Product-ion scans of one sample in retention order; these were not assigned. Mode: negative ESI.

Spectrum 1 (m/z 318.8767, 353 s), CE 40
 Product m/z   height (%)
-------------------------
     78.9591           85
     81.0527            2
     96.9695           25
    180.9080            7
    198.9192            6
    201.0716           46
    202.0788          100
    203.0870           98
    260.8915            4
    300.8661           20

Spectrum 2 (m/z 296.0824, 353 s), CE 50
 Product m/z   height (%)
-------------------------
     60.0262            2
     78.9591            4
    134.0471           12
    137.8173            3
    156.8406            2
    182.9551            2
    197.0328            3
    201.0309            3
    201.0716           50
    202.0788          100
    202.9788            3
    203.0869           86

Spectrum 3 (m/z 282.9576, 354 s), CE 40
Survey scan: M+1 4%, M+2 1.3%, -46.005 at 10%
 Product m/z   height (%)
-------------------------
     59.0139           35
     78.9591           60
     79.9452            2
    176.8342            2
    200.9549           50
    201.0255            7
    201.0715           39
    202.0536            3
    202.0788          100
    202.9781            4
    203.0871           85

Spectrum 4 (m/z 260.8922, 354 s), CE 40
 Product m/z   height (%)
-------------------------
     78.9591           66
     96.9696            7
    136.9491            3
    178.9071            3
    178.9600           27
    201.0713           50
    202.0788          100
    203.0869           95
    260.8925           43

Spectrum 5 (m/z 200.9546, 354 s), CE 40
 Product m/z   height (%)
-------------------------
     59.0139          100
     78.9593            7
    157.0360            5
    159.0149            3

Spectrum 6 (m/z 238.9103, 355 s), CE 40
 Product m/z   height (%)
-------------------------
     74.0071            7
     78.9592           22
    120.0126           10
    140.9847            3
    178.9602            4
    201.0716           46
    202.0788          100
    202.1031            5
    203.0871           92
    223.0283           27
    233.7501            2
    238.9094            7

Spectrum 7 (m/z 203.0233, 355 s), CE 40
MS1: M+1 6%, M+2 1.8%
 Product m/z   height (%)
-------------------------
     59.0139          100
     61.9887            3
     87.0567            5
     88.0406            4
    159.0340            4
    201.0715           29
    203.0230           13

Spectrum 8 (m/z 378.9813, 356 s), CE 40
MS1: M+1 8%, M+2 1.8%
 Product m/z   height (%)
-------------------------
     65.9155            4
     78.9591           42
     96.9697           92
    198.9183            7
    201.0712           44
    202.0788          100
    203.0869           95
    210.9925            4
    259.0231           39

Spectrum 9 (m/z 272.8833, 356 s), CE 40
 Product m/z   height (%)
-------------------------
     69.9012            3
     93.9669            4
    115.0776            3
    116.9285           61
    201.0713           40
    202.0788          100
    202.1027            4
    203.0869           69
    227.2251            4
    272.8834           13

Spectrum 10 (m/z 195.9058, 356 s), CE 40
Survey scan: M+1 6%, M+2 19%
 Product m/z   height (%)
-------------------------
     64.0951            5
    177.8954           63
    178.9035           14
    195.9056          100

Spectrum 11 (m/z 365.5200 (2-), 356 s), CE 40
 Product m/z   height (%)
-------------------------
     59.0140           15
     72.5806            5
     78.9592           55
     96.9698            6
    111.0204           11
    134.0468           10
    158.9256            8
    200.9549           41
    201.0263           16
    201.0711           53
    202.0788          100
    203.0873           95
    282.9568           23
    384.9833            7

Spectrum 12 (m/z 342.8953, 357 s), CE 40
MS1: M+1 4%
 Product m/z   height (%)
-------------------------
     59.0140            7
     78.9590           52
    101.9001            4
    136.9492            4
    173.9664            4
    178.9607           24
    201.0247            5
    201.0711           39
    202.0788          100
    203.0868           88
    260.8924           93
    260.9640           11
    304.0390            5
    324.8828            6

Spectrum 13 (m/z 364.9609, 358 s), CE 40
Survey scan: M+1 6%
 Product m/z   height (%)
-------------------------
     59.0139           27
     78.9590           42
     87.0323            3
    200.9545           48
    201.0265           11
    201.0715           42
    202.0788          100
    203.0870           83
    282.9583           22
    363.1677            3

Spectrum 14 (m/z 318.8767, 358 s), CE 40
 Product m/z   height (%)
-------------------------
     78.9590           61
     81.0532            3
     96.9697           94
    101.0241            4
    170.9513            4
    180.9092            4
    198.9191            4
    201.0713           44
    202.0788          100
    203.0867           87
    229.0103            3
    300.8649           10

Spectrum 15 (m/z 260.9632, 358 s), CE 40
 Product m/z   height (%)
-------------------------
     63.9447            3
     64.9526            4
     75.0793            3
     78.9591           62
     96.9698            9
    173.9667            5
    178.9603           26
    201.0716           39
    202.0788          100
    202.1030            5
    203.0871           83

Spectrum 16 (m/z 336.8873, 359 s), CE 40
 Product m/z   height (%)
-------------------------
     78.9593           16
     96.9630            4
     96.9695           19
    111.0090            4
    137.9431            3
    137.9593            3
    198.9183            6
    201.0713           40
    202.0788          100
    203.0871           78
    216.9293            8
    300.8660            8

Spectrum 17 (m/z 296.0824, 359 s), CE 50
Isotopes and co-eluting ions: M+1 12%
 Product m/z   height (%)
-------------------------
     78.9593            3
    107.0374            3
    134.0474           34
    201.0248            4
    201.0715           38
    202.0788          100
    203.0872           79

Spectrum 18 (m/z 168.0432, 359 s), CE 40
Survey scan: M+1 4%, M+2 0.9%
 Product m/z   height (%)
-------------------------
     78.9592          100
    168.0434            6

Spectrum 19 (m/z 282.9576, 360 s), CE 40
 Product m/z   height (%)
-------------------------
     59.0140            8
     78.9591           14
    200.9548           11
    201.0263            7
    201.0712           45
    202.0788          100
    203.0871           95
    261.9697            3

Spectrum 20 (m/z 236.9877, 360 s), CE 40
 Product m/z   height (%)
-------------------------
     59.0137            5
    120.9774            7
    138.9879           55
    157.0862            4
    194.9816           11
    201.0712           39
    202.0788          100
    203.0871           80
    236.9887           19

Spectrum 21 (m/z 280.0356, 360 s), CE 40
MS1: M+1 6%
 Product m/z   height (%)
-------------------------
     78.9591           47
     96.9697          100
    201.0716           21
    202.0788           56
    203.0870           38

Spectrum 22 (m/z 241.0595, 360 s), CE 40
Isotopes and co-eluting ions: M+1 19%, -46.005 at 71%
 Product m/z   height (%)
-------------------------
     59.0141           11
     76.0032            4
     78.9592           61
     96.9697           83
    201.0716           44
    202.0788          100
    203.0866           83
    223.7441            4
    225.0263            7
    233.2853            4

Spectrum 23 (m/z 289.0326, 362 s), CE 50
 Product m/z   height (%)
-------------------------
     78.9594            4
     91.1240            4
     96.9698            7
    201.0711           39
    202.0788          100
    202.1029            5
    203.0874           75

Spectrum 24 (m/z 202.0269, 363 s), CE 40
 Product m/z   height (%)
-------------------------
     59.0139          100
     60.0173           17
     86.9591            2
    108.0320            2
    137.8193            2
    158.0372            5
    202.0283           20

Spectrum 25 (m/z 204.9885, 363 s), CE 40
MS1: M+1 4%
 Product m/z   height (%)
-------------------------
     66.9740            3
     78.9589            6
    118.9379            3
    122.9854           59
    201.0717           50
    202.0788          100
    203.0870           88

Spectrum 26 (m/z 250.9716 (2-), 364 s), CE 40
 Product m/z   height (%)
-------------------------
     65.7019            2
     78.9592            3
     84.9907           13
    125.0357            3
    132.0245            2
    179.2908            2
    201.0717           45
    202.0788          100
    203.0871           90
    223.7293            3
    226.0553            2
    253.7340            3
    278.8722            7
    368.6730            3

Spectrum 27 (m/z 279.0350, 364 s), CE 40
 Product m/z   height (%)
-------------------------
     92.9453            2
    115.0041            9
    125.8409            2
    159.0105           12
    163.0242            3
    201.0712           36
    202.0788          100
    203.0869           72

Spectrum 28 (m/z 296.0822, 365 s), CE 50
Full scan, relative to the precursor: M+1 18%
 Product m/z   height (%)
-------------------------
    126.9898            2
    134.0474           17
    201.0713           43
    202.0272            3
    202.0788          100
    203.0873           90

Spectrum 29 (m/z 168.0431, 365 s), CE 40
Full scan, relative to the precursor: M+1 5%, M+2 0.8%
 Product m/z   height (%)
-------------------------
     78.9591          100
    168.0433            6

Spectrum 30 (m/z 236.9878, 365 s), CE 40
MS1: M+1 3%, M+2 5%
 Product m/z   height (%)
-------------------------
     59.0141            6
     78.9592            4
    116.9289            7
    120.9775            5
    138.9877           51
    174.9709            3
    194.9825            8
    201.0273            3
    201.0715           42
    202.0788          100
    203.0529            3
    203.0873           83
    219.0806            3
    236.9883           20

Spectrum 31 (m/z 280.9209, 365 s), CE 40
 Product m/z   height (%)
-------------------------
     51.0554            3
     78.9592           28
     96.9698            4
    198.9180            7
    201.0711           46
    202.0788          100
    202.1028            5
    203.0336            3
    203.0869           91
    248.8059            3
    250.7902            3

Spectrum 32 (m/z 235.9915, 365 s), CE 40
 Product m/z   height (%)
-------------------------
     59.0140           16
    137.9912           18
    173.1972            3
    201.0715           44
    202.0788          100
    203.0867           93
    235.9927            7

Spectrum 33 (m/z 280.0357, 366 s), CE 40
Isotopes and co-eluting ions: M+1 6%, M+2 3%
 Product m/z   height (%)
-------------------------
     78.9591           31
     96.9697           74
    132.0559            3
    201.0284            2
    201.0713           37
    202.0788          100
    203.0871           80
    247.1509            3
    268.7104            3

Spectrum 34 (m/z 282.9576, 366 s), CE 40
 Product m/z   height (%)
-------------------------
     59.0138           18
     59.9705            3
     78.9591           21
    118.1512            3
    200.9552           15
    201.0264            7
    201.0717           40
    202.0788          100
    203.0872           80
    267.7408            3

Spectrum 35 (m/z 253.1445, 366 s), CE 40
 Product m/z   height (%)
-------------------------
    137.0497            4
    172.8164            3
    201.0716           46
    202.0788          100
    203.0873           83
    209.1549            7

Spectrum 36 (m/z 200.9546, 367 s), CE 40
 Product m/z   height (%)
-------------------------
     59.0139          100
     78.9591            5
    157.0356            5
    159.0153            3

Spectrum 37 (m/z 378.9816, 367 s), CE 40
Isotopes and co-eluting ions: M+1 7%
 Product m/z   height (%)
-------------------------
     78.9591           20
     96.9696           46
    114.0604            3
    201.0714           37
    202.0788          100
    203.0869           86
    220.7959            3
    259.0231           19

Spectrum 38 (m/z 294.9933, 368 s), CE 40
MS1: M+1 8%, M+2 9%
 Product m/z   height (%)
-------------------------
     63.0898            3
     67.0191            4
     91.1056            3
    111.0089           35
    144.8676            3
    154.9995            4
    201.0714           41
    202.0788          100
    203.0868           83
    228.1887            3
    294.9930           12

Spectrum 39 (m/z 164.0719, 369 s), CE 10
 Product m/z   height (%)
-------------------------
    147.0455           28
    164.0719          100

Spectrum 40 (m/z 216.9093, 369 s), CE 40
 Product m/z   height (%)
-------------------------
     59.0138            7
     96.9601          100
    201.0711            4
    202.0788           10
    203.0869            7
    216.9098            3

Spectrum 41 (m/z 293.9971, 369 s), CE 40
 Product m/z   height (%)
-------------------------
     67.0191            4
     89.9873            4
    111.0089           43
    152.9137            3
    201.0713           45
    202.0788          100
    203.0871           88
    293.9963           11

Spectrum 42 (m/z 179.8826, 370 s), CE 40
 Product m/z   height (%)
-------------------------
     52.9003            2
     78.9592            4
     99.9259           53
    115.9207           17
    137.9411            4
    179.8828          100

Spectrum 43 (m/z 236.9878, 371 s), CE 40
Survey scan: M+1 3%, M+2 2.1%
 Product m/z   height (%)
-------------------------
     62.9316            3
     78.9592            4
    115.0041            7
    116.9287           55
    120.9774           10
    125.9428            4
    138.9877          100
    174.9709            4
    194.9822           14
    201.0715           38
    202.0788           96
    203.0868           74
    236.9883           45

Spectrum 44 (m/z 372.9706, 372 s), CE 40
 Product m/z   height (%)
-------------------------
     98.8878            4
    125.0472           10
    201.0714           40
    202.0788          100
    203.0871           72
    214.1249            4
    223.0481            4
    241.0594            6

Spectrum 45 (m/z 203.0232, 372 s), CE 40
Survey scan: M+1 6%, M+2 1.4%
 Product m/z   height (%)
-------------------------
     59.0139          100
     60.0173            5
     61.9885            3
    159.0340            5
    201.0711           27
    203.0224           16

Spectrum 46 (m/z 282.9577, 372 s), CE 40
 Product m/z   height (%)
-------------------------
     59.0139           41
     78.9592           43
    200.9556           34
    201.0257           12
    201.0712           44
    202.0788          100
    203.0872           74
    265.7988            4

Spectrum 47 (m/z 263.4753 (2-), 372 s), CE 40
 Product m/z   height (%)
-------------------------
     59.0139            5
     78.9591           39
    107.0364            7
    134.0473          100
    198.9058            7
    201.0717           21
    202.0788           45
    203.0867           41
    260.8614           10
    278.8719           45
    278.9103            2
    279.8734            3
    392.9024           11
    410.9155            6

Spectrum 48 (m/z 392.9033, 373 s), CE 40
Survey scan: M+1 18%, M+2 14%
 Product m/z   height (%)
-------------------------
     78.9592           14
     96.9696            2
    158.9252            3
    198.9057            6
    201.0713            8
    202.0788           22
    203.0873           19
    260.8617            4
    278.8719          100
    296.8837            4
    374.8932            2
    392.9041           23

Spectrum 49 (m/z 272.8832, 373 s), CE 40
 Product m/z   height (%)
-------------------------
     94.9198            4
    116.9288          100
    201.0713           47
    202.0580            3
    202.0788           97
    203.0872           86
    254.8739            4
    272.8845           26

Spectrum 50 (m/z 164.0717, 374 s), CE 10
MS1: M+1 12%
 Product m/z   height (%)
-------------------------
    147.0459           28
    164.0710          100

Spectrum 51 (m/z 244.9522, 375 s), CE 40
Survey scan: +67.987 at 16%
 Product m/z   height (%)
-------------------------
     78.9591           43
     96.9701            5
    122.1324            3
    201.0263            4
    201.0708           34
    202.0788          100
    203.0874           72
    226.9427            9
    230.2459            3
    244.9527            6

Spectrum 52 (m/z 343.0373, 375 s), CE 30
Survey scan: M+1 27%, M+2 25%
 Product m/z   height (%)
-------------------------
     59.0140            9
    134.0465            4
    201.0250           19
    201.0716           41
    202.0277           10
    202.0788          100
    203.0875           78

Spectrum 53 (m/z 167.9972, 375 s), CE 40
 Product m/z   height (%)
-------------------------
     78.9591          100

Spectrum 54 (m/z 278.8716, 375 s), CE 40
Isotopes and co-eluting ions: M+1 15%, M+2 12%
 Product m/z   height (%)
-------------------------
     78.9593           10
     89.8924            4
    127.0845            4
    201.0258            7
    201.0723           38
    202.0788          100
    203.0874           86
    260.8623            6
    278.8721           91

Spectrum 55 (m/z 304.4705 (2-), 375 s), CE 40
 Product m/z   height (%)
-------------------------
     50.3759            4
     78.9591           12
     99.1849            4
    128.0358            5
    134.0473           64
    201.0269           11
    201.0715           42
    202.0788          100
    203.0872           80
    336.8630           15
    360.8631            4
    378.8737            5
    420.0188            4
    463.4698            4

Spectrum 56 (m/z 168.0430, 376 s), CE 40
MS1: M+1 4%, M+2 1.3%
 Product m/z   height (%)
-------------------------
     78.9591          100
    168.0438            6

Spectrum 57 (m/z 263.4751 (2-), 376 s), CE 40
 Product m/z   height (%)
-------------------------
     78.9591           28
     96.9602           10
    107.0363            5
    134.0474          100
    135.0518           11
    200.9038            6
    201.0716            8
    202.0788           20
    203.0868           17
    265.1482           14
    279.8731            5
    280.8699           44
    394.9022           10
    412.9143            6

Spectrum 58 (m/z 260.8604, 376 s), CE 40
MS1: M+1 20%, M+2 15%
 Product m/z   height (%)
-------------------------
     78.9591            7
    201.0263            5
    201.0714           45
    202.0788          100
    202.9771            3
    203.0871           81

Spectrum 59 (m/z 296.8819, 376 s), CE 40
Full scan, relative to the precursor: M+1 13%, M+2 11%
 Product m/z   height (%)
-------------------------
     78.9594            4
    117.1472            3
    201.0257            5
    201.0718           39
    202.0788          100
    203.0873           76
    278.8713            8

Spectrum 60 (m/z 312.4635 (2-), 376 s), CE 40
 Product m/z   height (%)
-------------------------
     78.9592           47
     92.4387            3
     96.9698           19
    134.0473           16
    198.9056            8
    201.0256            7
    201.0714           41
    202.0277            4
    202.0788          100
    203.0866           85
    260.8631            6
    278.8726           20
    346.0610            4
    527.9579            5

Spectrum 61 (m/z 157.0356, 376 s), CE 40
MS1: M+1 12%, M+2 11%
 Product m/z   height (%)
-------------------------
     53.0331            8
     59.0139          100
     90.9567            7
    110.9928            7
    112.9226           41
    157.0390           24

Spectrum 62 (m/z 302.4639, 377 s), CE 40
 Product m/z   height (%)
-------------------------
     78.9593            8
    127.0511            4
    128.0360            4
    134.0476           10
    182.8059            3
    201.0255            5
    201.0714           47
    202.0537            4
    202.0788          100
    203.0871           87
    276.8844            5

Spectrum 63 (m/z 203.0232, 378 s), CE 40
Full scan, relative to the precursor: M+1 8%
 Product m/z   height (%)
-------------------------
     59.0139          100
     60.0175            2
     61.0181            2
    159.0338            3
    161.0126            3
    201.0718           13
    203.0238           16

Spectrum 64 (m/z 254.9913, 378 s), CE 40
 Product m/z   height (%)
-------------------------
     78.9591          100
     96.9695           15
    138.9804            3
    192.9914            4
    201.0242            3
    201.0711           28
    202.0788           56
    203.0870           46
    254.9906           23

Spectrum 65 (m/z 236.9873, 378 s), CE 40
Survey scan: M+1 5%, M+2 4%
 Product m/z   height (%)
-------------------------
     59.0139            8
     73.0419            3
     78.9591            7
    116.9287           36
    120.9767            3
    138.9877           38
    194.9816           18
    201.0250            3
    201.0709           37
    202.0788          100
    203.0868           83
    236.9885           16

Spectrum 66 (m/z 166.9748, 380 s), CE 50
 Product m/z   height (%)
-------------------------
     59.0075           19
     68.9959           50
     78.9592           75
     94.9807           23
     99.1266           23
    138.9526           45
    148.9731          100

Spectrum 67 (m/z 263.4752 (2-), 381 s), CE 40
 Product m/z   height (%)
-------------------------
     78.9591           24
    107.0363            5
    134.0474          100
    135.0506            3
    198.9050            6
    201.0715           11
    202.0788           32
    203.0872           22
    278.8719           51
    279.8716            4
    296.8823            2
    315.9516            3
    392.9049            9
    410.9148            5

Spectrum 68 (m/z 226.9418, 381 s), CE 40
 Product m/z   height (%)
-------------------------
     78.9591           84
    110.9574            2
    156.9362            4
    182.9520            9
    201.0717           44
    202.0788          100
    203.0871           87
    226.9417           30

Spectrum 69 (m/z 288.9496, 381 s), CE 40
 Product m/z   height (%)
-------------------------
     78.9591           17
     96.0094            6
     96.9700            4
    114.9848            4
    120.9773            7
    192.9623           13
    198.9546           30
    201.0714           47
    202.0788          100
    203.0520            3
    203.0871           86
    206.9684           10
    216.9655            7
    270.9504            7

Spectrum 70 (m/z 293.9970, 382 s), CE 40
 Product m/z   height (%)
-------------------------
     67.0194            3
     85.0296            3
    111.0089           43
    134.0467            2
    137.9921            3
    154.9991            4
    201.0714           40
    202.0788          100
    203.0870           90
    293.9967           11

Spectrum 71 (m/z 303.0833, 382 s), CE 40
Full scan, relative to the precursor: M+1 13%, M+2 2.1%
 Product m/z   height (%)
-------------------------
    109.0413            3
    115.0046            5
    127.0520            9
    128.0357            9
    128.0554            4
    132.0306            5
    169.0619            3
    170.0655            4
    187.0720            4
    188.0759            4
    189.0607            3
    201.0717           39
    202.0788          100
    203.0870           85

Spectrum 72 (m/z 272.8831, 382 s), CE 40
 Product m/z   height (%)
-------------------------
     53.9314            3
     63.9302            3
    116.9286           62
    157.8083            2
    201.0713           48
    202.0788          100
    203.0869           78
    272.8833           13

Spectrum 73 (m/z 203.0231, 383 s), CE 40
 Product m/z   height (%)
-------------------------
     59.0138          100
    135.9177            4
    146.0420            4
    201.0713           73
    203.0254           15

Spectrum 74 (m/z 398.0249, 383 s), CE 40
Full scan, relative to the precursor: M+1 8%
 Product m/z   height (%)
-------------------------
    128.0352            6
    150.0181           21
    164.0032            7
    166.0490            4
    167.0440            8
    190.0100           11
    201.0714           48
    202.0788          100
    203.0874           86
    233.0546            4
    259.0325            4
    272.0634           70
    316.0548           14
    398.0257           96

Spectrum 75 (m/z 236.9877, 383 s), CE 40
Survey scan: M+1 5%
 Product m/z   height (%)
-------------------------
    112.0373            3
    116.9287           39
    120.9772            4
    138.9878           50
    174.9713            5
    194.9817           10
    201.0718           35
    202.0788          100
    203.0873           74
    236.9884           19

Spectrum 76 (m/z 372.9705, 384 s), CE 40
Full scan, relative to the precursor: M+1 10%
 Product m/z   height (%)
-------------------------
     85.0298            5
    111.0090           41
    154.9994            3
    161.1583            3
    198.9555            4
    199.9626            3
    201.0721           36
    202.0788          100
    203.0870           80
    372.9709            9

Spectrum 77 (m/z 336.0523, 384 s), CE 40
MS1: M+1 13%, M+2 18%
 Product m/z   height (%)
-------------------------
     80.9653           20
    111.0088           23
    134.1582            3
    179.0472            4
    183.8790            3
    201.0717           34
    202.0788          100
    202.1031            5
    203.0869           88
    210.0892            5
    336.0492           11

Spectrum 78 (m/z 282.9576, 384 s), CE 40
 Product m/z   height (%)
-------------------------
     59.0140           21
     78.9591           27
    114.9849            8
    167.0443           10
    168.0285           10
    200.9550           20
    201.0255            6
    201.0715           34
    202.0788          100
    202.9760            3
    203.0867           89
    218.0135            3

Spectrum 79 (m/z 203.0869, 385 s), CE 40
 Product m/z   height (%)
-------------------------
     59.0140           64
    159.0338            6
    200.0701            3
    201.0716           48
    203.0873          100

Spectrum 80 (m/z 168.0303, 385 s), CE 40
 Product m/z   height (%)
-------------------------
     78.9592          100
     96.0095            4

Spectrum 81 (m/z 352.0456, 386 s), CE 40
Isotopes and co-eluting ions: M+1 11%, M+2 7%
 Product m/z   height (%)
-------------------------
     74.0251            5
     79.9578            5
     80.9653           21
    128.0355            6
    143.0470            7
    179.0132            6
    179.0382            3
    186.0268            4
    201.0714           33
    202.0788          100
    203.0873           76
    223.0043            6
    352.0465           10

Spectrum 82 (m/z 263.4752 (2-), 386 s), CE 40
 Product m/z   height (%)
-------------------------
     56.0998            4
     59.0140           12
     78.9589           18
     89.5011            4
    134.0471           56
    141.0170            5
    198.9061            3
    201.0717           35
    202.0788          100
    203.0869           85
    260.8622            7
    278.8706           26
    279.7944            4
    392.9007            5

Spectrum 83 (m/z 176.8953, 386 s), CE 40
 Product m/z   height (%)
-------------------------
     54.1159           26
     78.9594          100
     85.1564           24
     94.3557           24
    176.8953           62

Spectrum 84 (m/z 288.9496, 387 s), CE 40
 Product m/z   height (%)
-------------------------
     78.9591           12
     96.0091            8
    114.9844            8
    120.9775            8
    192.9622           14
    198.9543           30
    201.0714           40
    202.0788          100
    203.0868           71
    206.9684            9
    216.9663            6

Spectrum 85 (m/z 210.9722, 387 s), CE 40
 Product m/z   height (%)
-------------------------
     61.0311            4
     96.9622            4
    114.9845            6
    138.9877           19
    144.0274            4
    167.1452            5
    176.0759            4
    201.0711           49
    202.0788          100
    203.0864           95

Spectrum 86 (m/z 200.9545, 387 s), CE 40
 Product m/z   height (%)
-------------------------
     59.0138          100
     78.9591            7
    157.0357            4
    159.0152            3

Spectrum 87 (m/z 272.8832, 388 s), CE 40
 Product m/z   height (%)
-------------------------
    116.9286          100
    201.0713           33
    202.0788           77
    203.0867           80
    272.8838           26

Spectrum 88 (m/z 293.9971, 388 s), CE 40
 Product m/z   height (%)
-------------------------
    105.0899            3
    111.0088           41
    137.9916            3
    154.9997            5
    201.0716           42
    202.0788          100
    203.0872           81
    256.2050            3
    293.9999           16

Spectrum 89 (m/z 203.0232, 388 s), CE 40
 Product m/z   height (%)
-------------------------
     52.0462            7
     59.0139          100
     61.0179            6
     61.9885           10
     84.0829            6
    201.0714           76
    203.0244           13

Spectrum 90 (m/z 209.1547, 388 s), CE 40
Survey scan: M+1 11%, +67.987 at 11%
 Product m/z   height (%)
-------------------------
     54.9863            3
    121.0299           12
    172.0445            3
    201.0718           45
    202.0788          100
    203.0872           82
    209.1553           10

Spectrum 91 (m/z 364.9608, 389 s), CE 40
 Product m/z   height (%)
-------------------------
     59.0140           12
     75.9207            3
     78.9591           16
    200.9554           16
    201.0258            5
    201.0711           44
    202.0788          100
    203.0525            3
    203.0869           96
    282.9580           12
    324.0250            3

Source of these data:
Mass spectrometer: Thermo Orbitrap Exploris 120
Preparation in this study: Cells extracted with cold 80% methanol, sonicated, dried and reconstituted. HILIC (Z-HILIC) LC with Orbitrap Exploris 120, negative ESI, full scan m/z 70-1050 at 120000 resolution, data-dependent MS2.
Run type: pooled QC
Sample: chromatography: HILIC; Atlantis Premier BEH Z-HILIC Column (2.1 × 100 mm, 1.7 μm); material: Tumor cells
Data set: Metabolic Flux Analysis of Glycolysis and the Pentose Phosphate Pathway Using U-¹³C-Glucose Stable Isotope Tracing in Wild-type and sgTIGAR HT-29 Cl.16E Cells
